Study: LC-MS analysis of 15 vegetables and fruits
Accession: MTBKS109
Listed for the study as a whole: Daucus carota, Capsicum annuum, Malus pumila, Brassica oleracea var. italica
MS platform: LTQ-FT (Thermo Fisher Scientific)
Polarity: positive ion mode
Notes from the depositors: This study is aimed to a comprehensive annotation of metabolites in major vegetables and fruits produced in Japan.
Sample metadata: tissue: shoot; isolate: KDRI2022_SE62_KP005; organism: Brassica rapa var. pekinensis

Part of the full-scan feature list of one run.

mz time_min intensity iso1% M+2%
217.998 5.24 6.0e3 - -
614.739 5.29 8.3e3 - -
612.644 5.29 7.6e3 - -
324.206 5.35 3.2e4 23 -
673.218 5.35 9.0e3 - -
964.820 5.35 5.3e3 - -
253.085 5.35 4.8e3 - -
671.960 5.41 5.8e3 - -
198.185 5.50 9.2e3 - -
392.286 5.50 7.5e3 - -
224.011 5.55 1.1e4 - -
249.206 5.60 2.1e4 - -
613.691 5.60 5.0e3 - -
674.480 5.60 4.6e3 - -
843.093 5.66 6.8e3 - -
612.644 5.66 6.4e3 - -
391.283 5.79 2.5e4 - -
750.202 5.79 7.4e3 - -
748.639 5.79 5.9e3 - -
266.232 5.89 4.7e3 - -
199.988 5.98 1.6e4 - -
287.221 5.98 1.2e4 - -
199.029 6.02 5.9e3 - -
227.982 6.76 1.2e4 - -
437.344 6.76 7.0e3 - -
294.263 7.38 4.9e3 - -
207.159 7.73 5.0e3 - -
436.341 8.16 2.0e4 - -
304.247 8.22 5.6e3 - -
747.088 8.39 4.9e3 - -
332.279 8.46 4.7e3 - -
540.933 9.52 5.2e4 - -
400.936 9.64 6.0e4 - -
355.979 9.64 3.5e4 - -
174.024 9.69 4.5e4 - -
194.059 9.73 4.9e4 - -
304.958 9.73 4.7e4 - -
309.974 9.77 5.4e4 - -
283.026 9.82 4.3e4 - -
162.007 9.92 4.2e4 - -
182.985 10.24 6.1e3 - -
325.210 10.24 6.1e3 - -
666.242 10.29 2.5e4 - -
828.293 10.29 2.5e4 - -
287.221 10.29 8.7e3 - -
163.144 10.33 6.8e3 - -
324.206 10.42 3.0e4 - -
249.205 10.42 1.3e4 - -
391.283 10.42 1.2e4 - -
1120.597 10.42 9.6e3 - -
309.165 10.42 8.4e3 - -
293.218 10.46 1.7e4 - -
461.292 10.52 1.2e4 - -
164.074 10.60 1.1e4 - -
374.973 10.70 5.8e4 - -
223.024 10.70 4.8e4 - -
458.934 10.70 4.7e4 - -
287.162 10.77 3.3e4 - -
437.938 10.77 2.4e4 - -
258.899 10.77 1.7e4 - -
342.860 11.06 5.2e4 - -
753.628 11.12 5.9e4 - -
680.705 11.12 5.6e4 - -
369.952 11.12 5.5e4 - -
453.915 11.12 4.9e4 - -
537.877 11.12 4.7e4 - -
621.833 11.12 4.7e4 - -
285.991 11.18 6.1e4 - -
651.797 11.18 5.8e4 - -
426.822 11.18 5.5e4 - -
788.613 11.18 5.2e4 - -
294.842 11.25 5.0e4 - -
429.240 11.25 4.5e4 - -
622.685 11.31 6.1e4 - -
662.682 11.31 6.0e4 - -
276.871 11.31 5.7e4 - -
378.804 11.39 4.7e4 - -
567.832 11.39 3.9e4 - -
483.870 11.39 3.3e4 - -
315.949 11.39 2.8e4 - -
751.767 11.51 4.7e4 - -
562.072 11.82 5.7e4 - -
380.942 11.87 6.0e4 - -
839.165 11.95 5.5e4 - -
395.057 12.14 3.9e4 - -
847.063 12.46 4.7e4 - -
325.072 12.51 5.6e4 - -
314.089 12.51 5.2e4 - -
259.081 12.51 4.6e4 - -
846.054 12.51 4.5e4 - -
562.072 12.51 3.5e4 - -
751.769 12.55 3.8e4 - -
1122.344 12.55 3.7e4 - -
426.158 12.55 3.4e4 - -
284.079 12.59 5.1e4 - -
325.062 12.59 3.4e4 - -
265.092 12.59 3.3e4 - -
385.145 12.63 3.6e4 - -
388.092 12.63 3.2e4 - -
310.112 12.63 3.1e4 - -
414.045 12.68 3.2e4 - -
203.150 12.74 6.0e4 - -
557.133 12.74 5.3e4 - -
280.066 12.92 2.7e4 - -
326.053 12.92 1.2e4 - -
608.239 12.96 4.8e4 - -
521.182 12.96 2.2e4 - -
883.755 13.01 4.3e4 - -
448.167 13.01 3.5e4 - -
1067.307 13.01 3.3e4 - -
388.180 13.05 5.2e4 - -
1206.426 13.05 3.8e4 - -
277.102 13.05 2.6e4 - -
774.285 13.09 5.7e4 - -
656.203 13.09 4.7e4 - -
1120.613 13.09 4.2e4 - -
839.158 13.09 3.7e4 - -
846.073 13.09 3.0e4 - -
426.160 13.09 2.6e4 - -
414.159 13.09 2.5e4 - -
506.349 13.13 4.3e4 - -
255.097 13.13 4.0e4 - -
296.133 13.13 3.6e4 - -
966.112 13.13 2.2e4 - -
967.426 13.18 4.3e4 - -
959.686 13.18 3.1e4 - -
726.186 13.18 2.8e4 - -
848.301 13.18 2.2e4 - -
186.075 13.18 8.1e3 - -
561.209 13.24 6.1e4 - -
738.150 13.24 5.4e4 - -
475.176 13.24 4.6e4 - -
541.141 13.24 4.6e4 - -
739.156 13.29 4.8e4 - -
365.104 13.29 4.3e4 - -
784.216 13.29 1.8e4 - -
660.106 13.35 5.7e4 - -
228.050 13.35 4.3e4 - -
337.160 13.35 2.8e4 - -
353.118 13.35 2.2e4 - -
565.090 13.40 5.0e4 - -
682.098 13.40 4.3e4 - -
824.146 13.40 3.0e4 - -
591.224 13.43 3.6e4 - -
602.166 13.43 3.4e4 - -
260.053 13.43 2.1e4 - -
482.028 13.49 3.1e4 - -
198.097 13.49 1.7e4 - -
219.026 13.54 2.8e4 - -
606.081 13.54 2.7e4 - -
270.118 13.63 4.5e4 - -
603.083 13.63 2.1e4 - -
225.060 13.63 1.2e4 - -
487.068 13.69 5.2e4 - -
314.107 13.69 3.5e4 - -
189.039 13.69 2.3e4 - -
207.050 13.69 2.2e4 - -
249.205 13.83 1.5e4 - -
441.900 13.95 4.5e4 - -
751.763 14.02 5.0e4 - -
847.067 14.02 4.4e4 - -
846.064 14.02 3.5e4 - -
263.087 14.02 3.5e4 - -
277.158 14.13 3.0e4 - -
274.092 14.28 2.4e4 - -
324.238 14.28 6.0e3 - -
330.058 14.39 2.6e4 - -
319.042 14.39 2.5e4 - -
148.042 14.39 1.3e4 - -
263.016 14.52 3.4e4 - -
325.112 14.52 2.1e4 - -
344.090 14.59 3.1e4 - -
309.129 14.66 7.4e3 - -
677.019 14.72 3.7e4 - -
265.121 14.72 2.9e4 - -
359.055 14.72 7.1e3 - -
429.240 14.72 6.9e3 - -
487.059 14.76 1.3e4 - -
685.155 14.76 1.2e4 - -
374.110 14.76 1.2e4 - -
147.076 14.76 7.5e3 - -
383.078 14.76 7.3e3 - -
363.995 14.76 6.9e3 - -
492.173 14.80 5.6e4 18 -
540.333 14.80 1.8e4 - -
967.407 14.80 1.5e4 - -
260.197 14.80 1.2e4 - -
339.050 14.80 1.1e4 - -
241.154 14.80 1.0e4 - -
601.120 14.84 2.6e4 - -
249.206 14.84 1.4e4 - -
503.031 14.84 7.7e3 - -
219.026 14.89 3.8e4 - -
347.192 14.89 1.1e4 - -
959.678 14.89 9.1e3 - -
369.010 14.94 4.4e4 - -
549.074 14.94 2.2e4 - -
322.969 14.94 1.1e4 - -
229.974 14.94 9.2e3 - -
473.069 14.99 1.5e4 - -
